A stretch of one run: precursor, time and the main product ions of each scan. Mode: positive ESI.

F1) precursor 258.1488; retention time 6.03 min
mz,intensity
118.063,3
130.067,2
144.044,2
146.061,2
147.063,2
158.058,12
159.068,7
160.039,3
160.073,5
162.054,6
170.056,2
171.066,2
172.076,8
174.056,6
175.059,2
176.069,2
183.067,6
184.075,26
185.081,6
186.055,4
188.072,3
198.091,27
199.094,5
212.108,5
226.120,3
227.133,2
240.131,2
258.148,100

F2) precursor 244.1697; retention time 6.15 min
mz,intensity
159.068,34
160.072,5
172.075,10
173.081,4
184.076,11
185.081,5
242.154,14
244.170,100

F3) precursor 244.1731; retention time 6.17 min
mz,intensity
130.065,3
158.060,3
159.070,52
160.073,16
172.077,36
173.082,11
242.153,2
244.173,100

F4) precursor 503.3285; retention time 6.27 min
mz,intensity
244.170,100
245.171,19
260.165,79
261.168,20

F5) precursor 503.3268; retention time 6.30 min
mz,intensity
159.066,4
244.171,100
245.173,19
246.175,5
260.165,62
261.167,9

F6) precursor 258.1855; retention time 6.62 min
mz,intensity
146.063,2
147.064,3
158.059,3
159.068,25
160.073,5
162.054,2
172.076,18
173.084,8
174.089,2
175.063,9
184.073,5
186.093,3
187.056,3
198.093,2
200.103,2
256.170,7
258.186,100

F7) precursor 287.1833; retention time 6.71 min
mz,intensity
158.061,43
159.067,63
160.077,33
172.076,46
175.061,46
184.076,29
188.072,26
197.077,31
200.074,37
201.076,35
287.182,100

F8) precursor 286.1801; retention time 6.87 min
mz,intensity
120.044,4
130.065,3
132.047,5
144.040,4
146.055,3
158.059,10
159.069,13
160.072,5
162.053,9
168.089,3
172.073,3
176.071,6
183.066,7
184.072,15
185.080,5
186.056,7
188.072,6
198.091,13
200.111,4
210.088,3
212.105,6
220.934,4
240.131,4
268.293,3
286.180,100

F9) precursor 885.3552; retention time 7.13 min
mz,intensity
557.161,6
614.183,7
615.182,4
616.178,100
617.181,41
618.181,7
885.353,19

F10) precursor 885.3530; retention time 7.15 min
mz,intensity
557.160,5
614.174,6
615.177,5
616.176,100
617.179,33
618.184,9
885.354,15

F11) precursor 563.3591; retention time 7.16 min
mz,intensity
158.960,5
292.165,61
293.169,28
294.182,100
295.186,25
310.178,5
312.196,5
563.360,5

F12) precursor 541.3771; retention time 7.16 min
mz,intensity
270.185,63
271.189,12
272.202,100
273.204,15

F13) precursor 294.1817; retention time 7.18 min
mz,intensity
158.960,6
172.074,7
292.165,26
294.181,100

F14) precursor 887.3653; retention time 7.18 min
mz,intensity
557.165,5
614.179,6
616.176,100
617.178,41
618.180,11
885.350,10
887.367,14

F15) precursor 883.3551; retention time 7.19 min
mz,intensity
557.156,6
614.178,14
616.175,100
617.177,32

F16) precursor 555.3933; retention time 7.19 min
mz,intensity
270.184,30
271.186,5
272.198,54
273.204,23
284.200,100
285.201,17
286.208,4
288.192,11

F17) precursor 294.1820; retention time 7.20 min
mz,intensity
158.964,14
172.074,6
292.166,20
294.182,100

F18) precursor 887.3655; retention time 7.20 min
mz,intensity
557.162,6
614.180,6
615.180,4
616.174,100
617.177,57
618.181,7
885.352,9
887.368,14

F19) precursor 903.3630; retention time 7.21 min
mz,intensity
557.166,5
614.184,10
616.175,100
617.176,62
618.183,12
903.366,46

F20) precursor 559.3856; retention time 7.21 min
mz,intensity
270.185,26
272.200,100
273.204,17
288.195,76
289.199,15

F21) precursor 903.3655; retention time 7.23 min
mz,intensity
557.169,4
614.175,13
615.174,6
616.177,100
617.179,60
618.178,11
903.359,46

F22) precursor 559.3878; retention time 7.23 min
mz,intensity
270.185,42
271.189,9
272.201,99
273.204,22
288.196,100
289.199,17

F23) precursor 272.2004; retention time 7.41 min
mz,intensity
146.061,2
159.067,27
160.071,6
168.078,2
172.076,12
173.083,4
175.064,8
184.076,15
185.084,7
186.088,5
270.184,23
272.200,100

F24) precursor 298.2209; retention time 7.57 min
mz,intensity
158.061,2
159.069,46
160.074,10
172.077,39
173.083,14
184.076,4
185.083,2
186.092,5
198.092,3
199.100,2
296.202,5
298.220,100

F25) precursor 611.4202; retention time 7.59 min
mz,intensity
296.202,5
298.217,100
299.222,26
314.213,89
315.216,23
316.222,6

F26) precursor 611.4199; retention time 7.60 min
mz,intensity
296.200,7
298.217,100
299.220,27
314.212,74
315.215,21

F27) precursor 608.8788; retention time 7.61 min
mz,intensity
226.952,6
296.202,7
298.216,100
299.220,14
314.211,93
315.213,18

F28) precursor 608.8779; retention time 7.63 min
mz,intensity
172.073,4
200.952,8
294.943,6
296.201,8
298.215,100
299.219,11
314.210,77
315.216,22

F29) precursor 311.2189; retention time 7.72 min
mz,intensity
159.068,100
172.076,39
175.063,33
184.079,32
188.072,35
198.091,29
296.199,19

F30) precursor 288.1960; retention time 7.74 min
mz,intensity
133.056,3
146.057,5
147.069,4
159.069,5
160.065,3
172.077,4
175.062,29
176.067,7
186.055,3
186.087,3
188.070,7
189.072,2
220.934,2
286.217,45
288.197,100

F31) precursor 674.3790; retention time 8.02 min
mz,intensity
200.952,10
211.127,18
212.132,15
315.105,39
316.114,11
333.116,20
357.194,8
360.277,8
361.287,13
381.260,55
382.262,36
503.241,18
504.249,9
527.321,27
528.328,16
674.382,100

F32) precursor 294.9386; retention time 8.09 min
mz,intensity
158.964,46
159.067,55
168.078,23
184.075,100
185.084,71
186.094,29
198.088,37
203.105,19
226.958,32

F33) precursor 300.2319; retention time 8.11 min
mz,intensity
159.068,13
160.071,2
172.075,8
173.081,3
184.075,9
185.082,8
186.089,3
198.092,1
298.216,30
300.232,100

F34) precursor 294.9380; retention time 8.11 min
mz,intensity
158.964,52
159.068,42
168.078,18
170.060,11
172.075,46
173.080,18
184.074,100
185.083,66
186.091,35
198.089,15
226.948,19

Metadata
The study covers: Pseudomonas, Stenotrophomonas, Achromobacter
Acquired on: maXis
Health: cystic fibrosis lung isolate
Material: bacterial culture
Dataset: MicrobialIsolates CFlungs
